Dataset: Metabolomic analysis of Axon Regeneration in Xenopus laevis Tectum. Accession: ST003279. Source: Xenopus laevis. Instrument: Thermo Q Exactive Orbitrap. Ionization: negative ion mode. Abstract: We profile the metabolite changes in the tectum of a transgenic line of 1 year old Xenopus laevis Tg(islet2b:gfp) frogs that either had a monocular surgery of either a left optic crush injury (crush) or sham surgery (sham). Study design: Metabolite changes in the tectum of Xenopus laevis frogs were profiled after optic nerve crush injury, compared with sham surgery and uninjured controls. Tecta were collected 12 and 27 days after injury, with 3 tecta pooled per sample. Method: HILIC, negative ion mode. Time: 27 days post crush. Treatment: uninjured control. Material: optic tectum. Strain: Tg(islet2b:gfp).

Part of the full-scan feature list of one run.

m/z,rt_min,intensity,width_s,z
346.187,3.13,7.6e4,15,-
87.726,3.13,7.4e4,10,-
422.230,3.13,6.4e4,10,-
789.470,3.13,5.9e4,12,-
239.760,3.13,5.6e4,19,-
419.221,3.13,3.9e4,9,-
159.869,3.15,1.2e5,16,-
143.034,3.15,7.0e4,19,-
87.720,3.15,5.5e4,14,-
117.018,3.17,1.7e5,15,-
87.724,3.17,1.1e5,13,-
789.502,3.17,9.5e4,6,-
203.799,3.17,6.3e4,9,-
137.023,3.17,5.1e4,24,-
115.003,3.17,4.9e4,10,-
128.034,3.17,4.8e4,12,-
158.071,3.17,4.8e4,18,-
91.052,3.19,1.4e5,18,-
90.990,3.19,1.3e5,18,-
116.927,3.20,8.9e4,8,-
178.976,3.20,5.8e4,18,-
90.988,3.22,2.6e5,7,-
150.066,3.22,7.5e4,22,-
90.518,3.26,1.2e5,19,-
91.491,3.26,1.1e5,21,-
138.011,3.26,4.6e4,10,-
220.099,3.27,7.0e4,28,-
167.836,3.27,5.0e4,7,-
91.021,3.29,1.4e5,6,-
194.066,3.29,5.2e4,27,-
173.108,3.31,4.6e4,8,-
789.524,3.33,1.0e5,20,-
68.994,3.36,1.1e5,28,-
158.081,3.36,3.3e4,13,-
91.033,3.38,6.8e4,23,-
223.798,3.41,1.2e5,6,-
194.988,3.41,8.3e4,32,-
179.863,3.41,5.6e4,5,-
209.056,3.41,5.5e4,8,-
261.144,3.41,5.2e4,9,-
211.065,3.41,5.0e4,14,-
177.865,3.43,2.1e5,7,-
87.723,3.43,8.9e4,26,-
206.012,3.45,9.4e4,12,-
220.099,3.45,8.1e4,7,-
73.969,3.45,8.0e4,20,-
247.128,3.45,7.4e4,6,-
250.112,3.45,6.1e4,22,-
159.869,3.45,5.7e4,8,-
243.755,3.45,5.3e4,12,-
176.836,3.45,4.4e4,14,-
386.075,3.48,1.7e5,7,-
381.160,3.48,1.6e5,10,-
219.090,3.48,1.5e5,8,-
263.115,3.48,1.2e5,5,-
228.994,3.48,1.2e5,34,-
91.490,3.48,1.0e5,28,-
287.152,3.48,1.0e5,29,-
118.013,3.48,9.4e4,24,-
241.758,3.48,9.1e4,10,-
418.081,3.48,8.8e4,7,-
383.158,3.48,7.9e4,6,-
287.078,3.48,5.6e4,7,-
408.179,3.48,5.6e4,8,-
187.106,3.50,2.5e5,12,-
421.227,3.50,2.5e5,20,-
345.184,3.50,2.3e5,12,-
225.795,3.50,1.9e5,5,-
178.815,3.50,1.6e5,15,-
439.684,3.50,1.2e5,15,-
123.901,3.50,1.2e5,13,-
105.959,3.50,1.1e5,29,-
216.900,3.50,1.1e5,21,-
325.185,3.50,9.2e4,16,-
155.970,3.50,7.8e4,12,-
336.078,3.50,7.6e4,17,-
182.988,3.50,7.4e4,47,-
138.005,3.50,7.1e4,9,-
87.724,3.52,9.5e4,32,-
111.019,3.52,4.6e4,15,-
192.928,3.54,1.5e5,8,-
207.918,3.54,5.8e4,14,-
108.934,3.54,4.9e4,9,-
192.051,3.55,9.7e4,57,-
131.034,3.57,1.5e5,16,-
159.065,3.57,7.0e4,52,-
170.870,3.59,4.3e4,7,-
245.947,3.59,4.2e4,13,-
159.878,3.59,4.1e4,5,-
124.954,3.61,8.8e4,41,-
386.075,3.62,1.2e5,24,-
156.056,3.64,2.4e5,8,-
172.082,3.64,2.1e5,15,-
224.827,3.64,1.5e5,18,-
314.113,3.64,1.0e5,26,-
87.721,3.64,8.2e4,47,-
352.073,3.64,8.1e4,19,-
126.904,3.64,6.0e4,9,-
144.893,3.64,5.7e4,21,-
152.925,3.64,5.3e4,7,-
